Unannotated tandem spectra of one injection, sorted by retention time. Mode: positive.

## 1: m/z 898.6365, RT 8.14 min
strong (>30%): 898.625 880.281 880.613 880.949 855.100
medium (5-30%): 881.281 840.331 840.077 840.580 854.843 438.286 854.593 840.830 855.340 856.583 496.328 525.849 641.437 409.260 583.387 467.306 825.823 525.340 851.847 554.381 583.895 447.288 728.504 882.106 855.590

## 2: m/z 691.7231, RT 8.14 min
strong (>30%): 691.723
medium (5-30%): 688.442 680.461 186.974 254.967 240.954 172.961 680.715 496.324 409.260 214.956 447.288 377.238 680.965 641.430 176.044
weak (<5%): 438.790 612.419 323.165 342.209 525.341 554.367 681.216 467.301 563.360 640.398

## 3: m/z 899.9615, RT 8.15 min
strong (>30%): 899.961
medium (5-30%): 898.374 880.614
weak (<5%): 880.284 880.946 898.121 840.586 854.849 855.344 554.369 855.094 496.321 467.307 881.287 881.617 409.261 840.334 641.435 854.600 840.833 438.284 612.916 853.589 505.335 525.348 583.391 612.417 737.511 554.871 699.480 583.895 856.086 826.085

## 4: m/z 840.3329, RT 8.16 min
strong (>30%): 840.332
medium (5-30%): 825.824 826.074 826.325 825.568 819.808 826.569 837.336 823.557 838.312 837.570 820.054 837.081 837.813 797.791 838.065 686.440 798.036 838.565 809.049 823.053
weak (<5%): 801.290 687.444 823.314 808.543 798.290 836.824 836.574 838.809 820.296 826.819 786.779 797.544 837.141 670.456 532.025

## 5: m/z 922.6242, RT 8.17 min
strong (>30%): 899.961 919.308 919.643 899.626 900.296 919.975 918.972 900.630
medium (5-30%): 920.313 900.961 920.644 901.297 918.638
weak (<5%): 903.617 840.832 880.613 920.982 901.627 880.276 878.350 902.375 881.606 840.343 883.877 854.850 882.352 880.944 899.288 903.352 877.850 881.841 879.325 903.862 878.103 884.117 898.380

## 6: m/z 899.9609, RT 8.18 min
strong (>30%): 899.960
medium (5-30%): 898.376 880.614
weak (<5%): 880.274 855.093 880.948 854.840 898.126 881.275 854.594 583.390 525.346 840.580 855.343 525.852 840.838 467.306 583.889 825.817 409.259 612.409 641.936 496.325 856.331 438.283 840.328 641.432 826.070 841.078 853.588 612.918 438.784 841.566 883.612 856.075

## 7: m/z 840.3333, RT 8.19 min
strong (>30%): 840.333
medium (5-30%): 825.819 826.070 825.573 826.323 837.574 826.575 686.441 836.578 836.828 797.798 837.335 837.080 687.447 837.820 820.307 409.259 819.798 823.307 797.547 838.795 823.558 820.056 838.559 786.531 823.805 826.820
weak (<5%): 837.760 819.551 827.074 513.340 583.385 779.035 493.328 798.535 838.323

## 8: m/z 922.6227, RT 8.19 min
strong (>30%): 919.307 899.960 899.626 919.642 918.973 900.295 919.974 900.627
medium (5-30%): 920.311 900.966 920.646 918.634 901.293
weak (<5%): 880.609 840.335 920.981 919.850 898.634 899.282 903.614 887.851 877.607 854.843 880.285 902.622 880.953 879.085 901.644 910.125 881.277 903.868 841.073 903.385 877.842 878.599 898.938

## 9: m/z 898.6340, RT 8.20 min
strong (>30%): 880.613 898.626 840.581 855.097 880.945 880.277 854.842 840.333 881.285 496.326 854.595 583.390 554.373 525.349
medium (5-30%): 99.050 438.282 855.343 467.307 117.064 175.111 409.256 612.414 855.599 467.806 851.578 826.078 641.433 884.361 496.833 841.082 840.087 878.340 856.584 787.041

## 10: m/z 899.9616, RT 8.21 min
strong (>30%): 899.961
medium (5-30%): 898.377
weak (<5%): 880.613 898.121 880.277 854.846 855.094 467.304 438.286 855.345 880.949 496.327 409.262 525.346 240.952 840.833 840.343 854.590 583.387 840.587 881.284 554.369 467.805 855.592 841.080 389.249 896.368 825.828 853.594 856.081 841.335 699.983 884.607 525.848 612.410 380.239

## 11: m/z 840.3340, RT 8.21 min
strong (>30%): 840.332
medium (5-30%): 826.072 825.823 686.444 826.326 687.442 837.574 836.830 801.287 825.568 836.575 826.574 819.806 837.070 837.333 823.302 838.320 838.801 837.820 797.540
weak (<5%): 685.442 801.057 809.296 797.792 820.302 820.057 823.560 798.060 786.538 838.566 438.279 827.072 836.940 823.812 820.553 728.493

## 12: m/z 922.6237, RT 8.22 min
strong (>30%): 919.307 899.963 919.644 900.296 918.973 899.628 919.976 900.626
medium (5-30%): 900.961 920.314 918.636 901.298 920.642 920.980
weak (<5%): 840.581 880.616 919.099 883.863 902.622 903.863 877.852 901.635 922.629 878.601 880.335 840.322 840.828 685.438 878.339 885.397 903.113 903.351 919.852 899.296 902.378 920.868

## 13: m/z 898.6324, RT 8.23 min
strong (>30%): 898.630 880.609 880.951 840.587 880.277 855.093 854.592
medium (5-30%): 496.323 840.841 855.345 525.348 409.260 467.306 840.331 840.084 855.604 854.851 612.410 612.918 878.341 881.279 438.283 438.787 240.952 851.598 172.959 851.840 583.395 670.967 554.373 583.892 895.368 884.107 866.092 841.339 826.831

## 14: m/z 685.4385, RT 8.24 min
strong (>30%): 685.438

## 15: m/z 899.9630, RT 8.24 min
strong (>30%): 899.960
medium (5-30%): 898.377
weak (<5%): 898.125 880.614 880.281 172.959 854.849 880.947 840.329 840.581 583.394 240.953 409.262 855.095 438.282 467.308 854.594 496.323 554.372 855.596 855.352 840.834 855.844 612.415 525.347 670.456 853.599 884.370 856.091 897.101 840.082 612.912 583.891 467.810

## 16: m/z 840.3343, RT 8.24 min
strong (>30%): 840.333 686.443
medium (5-30%): 687.444 825.824 826.072 825.570 826.326 685.434 837.079 837.328 826.577 838.075 820.049 838.561 175.015 837.832 819.797
weak (<5%): 837.556 473.977 798.292 836.838 797.797 688.447 820.309 823.313 836.720 532.023 798.047 823.562 801.292 838.314 786.551 797.540 823.810 415.927 838.799

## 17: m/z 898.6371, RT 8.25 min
strong (>30%): 898.628 880.617 240.953 840.582 855.344 855.093
medium (5-30%): 854.589 854.845 880.280 172.959 525.347 438.283 409.260 554.369 840.837 880.955 840.084 840.337 496.330 881.289 438.792 186.105 884.375 467.306 826.068 878.099 826.325 851.845 583.392 855.844 856.588 685.440 612.910 878.599 851.598 117.065

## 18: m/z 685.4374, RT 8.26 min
strong (>30%): 685.437

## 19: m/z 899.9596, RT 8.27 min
strong (>30%): 899.959
medium (5-30%): 898.372
weak (<5%): 898.118 880.615 172.959 240.951 855.090 525.347 854.846 880.277 467.303 840.588 854.586 880.947 409.259 855.602 496.325 840.331 840.831 380.240 525.850 881.279 467.801 612.416 855.337 554.874 685.444 855.833 583.896 438.280 583.386 840.083 826.082 641.433 856.334

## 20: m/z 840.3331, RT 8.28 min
strong (>30%): 840.332 686.439 687.445
medium (5-30%): 825.819 826.073 826.322 685.437 825.567 837.564 688.450 837.326 838.068 826.568 837.815 837.081 838.805 797.791 836.589 820.054 176.993 836.828 819.800
weak (<5%): 467.304 175.013 826.820 474.307 699.477 797.533 612.415 729.001 808.355 838.572 438.281 798.289 801.532 728.497

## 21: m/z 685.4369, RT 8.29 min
strong (>30%): 685.437

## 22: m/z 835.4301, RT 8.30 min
strong (>30%): 685.436 686.439
medium (5-30%): 687.441
weak (<5%): 173.057 798.038 688.443 703.455 801.296 176.992 797.782 583.394 819.534 819.805

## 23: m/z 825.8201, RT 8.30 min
strong (>30%): 686.440 825.824 687.442
medium (5-30%): 685.435 823.561 823.303 688.447 786.537 787.039 158.130 823.804 823.050
weak (<5%): 165.091 809.047 808.796 822.560 159.134 824.042 790.551 787.293 612.421 809.541 779.531 824.291 787.543 809.296 797.528 786.788 583.394 808.540 435.276 779.016 493.318 790.037 798.887 779.786

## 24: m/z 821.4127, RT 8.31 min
strong (>30%): 685.436 686.439
medium (5-30%): 158.131 687.443
weak (<5%): 819.798 819.547 159.137 786.788 801.292 808.792 775.775 801.787 786.525 787.040 704.450 797.525 817.546 688.447 776.276 757.519 776.019 801.539 809.039

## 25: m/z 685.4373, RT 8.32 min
strong (>30%): 685.437

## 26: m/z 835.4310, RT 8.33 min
strong (>30%): 685.437 686.440
medium (5-30%): 687.444
weak (<5%): 688.453 797.793 175.012 819.804 703.455 173.056 467.302 831.804 104.963 820.313 786.791 728.496 786.533 176.046

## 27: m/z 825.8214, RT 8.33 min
strong (>30%): 686.441 825.821 687.444
medium (5-30%): 685.438 823.308 823.561 823.813 158.131 823.053
weak (<5%): 786.777 688.447 824.052 786.536 808.790 165.093 809.046 822.568 787.042 809.543 824.304 790.274 790.528 764.780 810.297 612.903 808.546 670.467 770.336 764.511 496.320 739.496 812.058 493.320 805.043 781.340 787.551

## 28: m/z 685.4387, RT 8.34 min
strong (>30%): 685.438

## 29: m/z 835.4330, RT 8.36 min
strong (>30%): 685.438 686.441
medium (5-30%): 687.447
weak (<5%): 173.059 175.014 688.444 176.044 703.443 104.964

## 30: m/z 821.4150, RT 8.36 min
strong (>30%): 685.438 686.442
medium (5-30%): 158.132 687.443
weak (<5%): 819.806 819.540 688.450 801.540 454.959 787.036 753.511 159.134 775.529 797.784

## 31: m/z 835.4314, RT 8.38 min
strong (>30%): 685.438 686.442
medium (5-30%): 687.443
weak (<5%): 688.445 175.015 703.449 176.045

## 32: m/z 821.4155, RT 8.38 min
strong (>30%): 685.438 686.441
medium (5-30%): 158.132 687.443
weak (<5%): 688.445 819.808 819.558 156.965 787.033

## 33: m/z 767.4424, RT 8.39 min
strong (>30%): 685.437 686.441
medium (5-30%): 102.099 687.446
weak (<5%): 765.025 765.270 101.042 764.771 688.449 764.520 103.103 765.522 703.443 727.477

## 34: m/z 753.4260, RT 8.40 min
strong (>30%): 685.438 686.440
medium (5-30%): 687.443 88.081
weak (<5%): 688.449 726.461 703.447

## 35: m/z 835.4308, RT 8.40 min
strong (>30%): 685.437 686.441
medium (5-30%): 687.443
weak (<5%): 175.013 688.446 176.993 104.964

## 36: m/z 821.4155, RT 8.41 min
strong (>30%): 685.438 686.441
medium (5-30%): 687.445 158.132
weak (<5%): 819.556 688.448 819.805 704.457 641.441

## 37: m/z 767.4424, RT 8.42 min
strong (>30%): 685.437 686.440
medium (5-30%): 102.099 687.443
weak (<5%): 765.013 764.775 764.518 688.440 765.269 101.043 765.527 104.964 704.461 703.452

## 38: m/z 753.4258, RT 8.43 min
strong (>30%): 685.438 686.441
medium (5-30%): 687.444 88.081
weak (<5%): 688.447 750.260 750.506 703.444

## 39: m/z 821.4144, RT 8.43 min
strong (>30%): 685.437 686.440
medium (5-30%): 158.131 687.444
weak (<5%): 819.543 159.135 688.453 156.965 786.786 809.050

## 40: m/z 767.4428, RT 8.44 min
strong (>30%): 685.437 686.439
medium (5-30%): 102.099 687.443
weak (<5%): 765.023 765.268 764.768 764.522 101.042 765.527 728.499 104.964 688.450 728.250 103.101 703.448 694.974 732.000 750.005 754.017

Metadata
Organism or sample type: Paenibacillus
Acquired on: impact HD
Sample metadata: time: 48 h; medium: Nutrient Broth; material: bacterial culture extract
Dataset: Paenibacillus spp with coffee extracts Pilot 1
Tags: Paenibacillus, Coffee
